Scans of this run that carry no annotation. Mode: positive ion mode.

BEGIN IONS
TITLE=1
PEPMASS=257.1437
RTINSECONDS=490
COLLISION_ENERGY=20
140.0676 999
END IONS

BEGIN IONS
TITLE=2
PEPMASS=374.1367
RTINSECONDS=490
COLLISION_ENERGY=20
76.0392 123
84.0446 298
169.0599 59
187.0700 999
188.0741 145
END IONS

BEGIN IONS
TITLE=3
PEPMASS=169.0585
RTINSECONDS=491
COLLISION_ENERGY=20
99.0550 999
114.0555 834
END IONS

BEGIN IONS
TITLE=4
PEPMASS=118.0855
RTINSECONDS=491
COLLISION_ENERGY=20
118.0860 999
END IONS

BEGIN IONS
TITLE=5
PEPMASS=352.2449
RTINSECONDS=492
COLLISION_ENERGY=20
118.0858 999
119.0898 66
235.1645 310
236.1683 58
END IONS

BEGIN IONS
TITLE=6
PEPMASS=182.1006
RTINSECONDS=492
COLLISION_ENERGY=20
69.0334 999
END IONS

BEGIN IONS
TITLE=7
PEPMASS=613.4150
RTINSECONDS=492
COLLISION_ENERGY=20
496.3404 999
497.3446 352
613.4200 502
END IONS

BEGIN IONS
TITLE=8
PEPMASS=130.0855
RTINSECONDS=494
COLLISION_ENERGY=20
84.0808 999
130.0858 151
END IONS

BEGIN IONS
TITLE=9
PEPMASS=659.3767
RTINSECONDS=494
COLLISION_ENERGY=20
412.2838 868
430.2979 675
642.3501 999
END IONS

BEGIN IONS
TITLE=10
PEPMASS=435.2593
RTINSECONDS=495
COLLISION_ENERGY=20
155.0084 979
337.2742 999
END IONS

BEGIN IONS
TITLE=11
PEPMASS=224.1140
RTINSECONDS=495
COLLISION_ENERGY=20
98.0603 615
138.0541 999
END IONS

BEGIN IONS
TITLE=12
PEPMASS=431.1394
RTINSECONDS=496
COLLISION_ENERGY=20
155.0102 581
209.0551 267
245.0754 411
313.2742 625
314.2783 999
393.2401 395
394.2443 848
END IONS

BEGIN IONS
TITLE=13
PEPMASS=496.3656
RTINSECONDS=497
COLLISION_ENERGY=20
104.1071 925
105.1108 49
184.0717 999
185.0759 69
478.3296 75
END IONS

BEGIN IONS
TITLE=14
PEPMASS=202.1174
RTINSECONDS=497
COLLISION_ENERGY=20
70.0650 369
71.0608 364
76.0392 225
84.0442 999
138.0542 219
187.0722 292
202.1182 202
END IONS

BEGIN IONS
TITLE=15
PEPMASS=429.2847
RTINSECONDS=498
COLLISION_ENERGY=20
71.0859 60
81.0693 60
85.1015 56
95.0856 85
98.9840 102
109.1013 48
155.0092 420
173.0216 57
209.0548 46
239.2359 107
245.0769 57
313.2735 999
314.2764 210
393.2411 743
394.2436 237
END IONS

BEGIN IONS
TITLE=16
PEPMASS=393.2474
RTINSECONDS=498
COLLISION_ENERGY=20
155.0102 999
END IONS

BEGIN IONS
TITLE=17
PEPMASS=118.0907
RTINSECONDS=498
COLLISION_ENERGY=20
72.0808 999
END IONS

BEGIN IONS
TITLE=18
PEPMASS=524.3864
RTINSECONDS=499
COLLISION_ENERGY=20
104.1075 900
105.1116 69
184.0717 999
185.0748 56
506.3622 92
522.3542 295
END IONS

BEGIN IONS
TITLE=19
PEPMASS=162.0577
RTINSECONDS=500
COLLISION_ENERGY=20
73.0107 999
END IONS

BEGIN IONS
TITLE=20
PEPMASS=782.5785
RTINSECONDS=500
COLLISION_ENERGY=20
184.0720 999
524.3737 447
782.5715 315
END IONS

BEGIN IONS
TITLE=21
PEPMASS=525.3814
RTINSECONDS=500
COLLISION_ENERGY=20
86.0965 60
104.1072 999
105.1118 58
184.0723 971
185.0757 109
258.1098 49
506.3594 105
522.3543 65
523.3618 107
525.3759 792
END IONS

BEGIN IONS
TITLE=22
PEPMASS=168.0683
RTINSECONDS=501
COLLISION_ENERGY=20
120.0806 999
END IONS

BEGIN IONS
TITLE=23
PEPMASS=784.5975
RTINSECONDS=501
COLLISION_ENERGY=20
184.0723 999
782.5685 503
END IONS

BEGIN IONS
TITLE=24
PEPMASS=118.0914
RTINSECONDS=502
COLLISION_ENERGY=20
72.0807 999
END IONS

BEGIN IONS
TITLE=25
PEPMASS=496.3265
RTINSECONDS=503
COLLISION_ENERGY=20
86.0970 48
104.1073 835
105.1114 49
184.0720 999
185.0767 63
478.3307 99
END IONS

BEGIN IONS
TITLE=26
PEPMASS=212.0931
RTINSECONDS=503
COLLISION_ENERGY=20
212.0943 999
END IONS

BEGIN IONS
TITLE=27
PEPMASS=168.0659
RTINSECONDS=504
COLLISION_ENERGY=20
120.0807 999
168.0691 355
END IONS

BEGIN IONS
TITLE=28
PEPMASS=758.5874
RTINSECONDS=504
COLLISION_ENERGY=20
184.0718 999
END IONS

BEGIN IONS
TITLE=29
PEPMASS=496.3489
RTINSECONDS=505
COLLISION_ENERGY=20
86.0967 45
104.1073 886
105.1109 58
184.0721 999
185.0763 56
478.3304 97
END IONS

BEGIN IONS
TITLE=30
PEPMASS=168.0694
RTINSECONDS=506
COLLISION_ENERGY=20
120.0802 999
168.0661 561
END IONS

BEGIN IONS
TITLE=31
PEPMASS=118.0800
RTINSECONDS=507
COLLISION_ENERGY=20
72.0808 999
END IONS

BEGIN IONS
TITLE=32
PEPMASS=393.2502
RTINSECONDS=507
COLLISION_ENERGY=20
155.0093 999
END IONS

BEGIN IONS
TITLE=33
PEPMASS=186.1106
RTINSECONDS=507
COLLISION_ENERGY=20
82.0655 557
128.0704 999
END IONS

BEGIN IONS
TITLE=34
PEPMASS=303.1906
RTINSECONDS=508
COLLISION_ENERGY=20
70.0649 999
303.1927 685
END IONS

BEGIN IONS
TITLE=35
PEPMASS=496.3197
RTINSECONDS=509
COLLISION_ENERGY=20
86.0965 54
104.1072 964
105.1117 49
184.0722 999
185.0765 68
478.3285 92
END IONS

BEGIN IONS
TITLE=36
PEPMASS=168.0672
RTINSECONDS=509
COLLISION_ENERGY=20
103.0546 379
120.0808 999
168.0675 720
END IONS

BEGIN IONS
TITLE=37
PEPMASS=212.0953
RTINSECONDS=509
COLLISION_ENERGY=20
212.0939 999
END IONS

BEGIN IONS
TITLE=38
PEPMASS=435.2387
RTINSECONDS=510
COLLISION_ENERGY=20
155.0089 911
337.2759 999
END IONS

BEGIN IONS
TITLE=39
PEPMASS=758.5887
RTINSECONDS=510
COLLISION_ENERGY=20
184.0715 999
END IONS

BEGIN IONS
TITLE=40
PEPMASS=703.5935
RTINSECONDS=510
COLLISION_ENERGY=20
184.0719 999
185.0746 51
701.5566 86
END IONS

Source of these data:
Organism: Homo sapiens
MS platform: Bruker Impact II QqTOF
This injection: clinical group: compensated NAFLD-related cirrhosis; method: HILIC; SeQuant ZIC-pHILIC Column; Bruker Impact II QqTOF; material: serum; chromatography: HILIC; SeQuant ZIC-pHILIC Column
Project: Cirrhosis-related metabolomics study
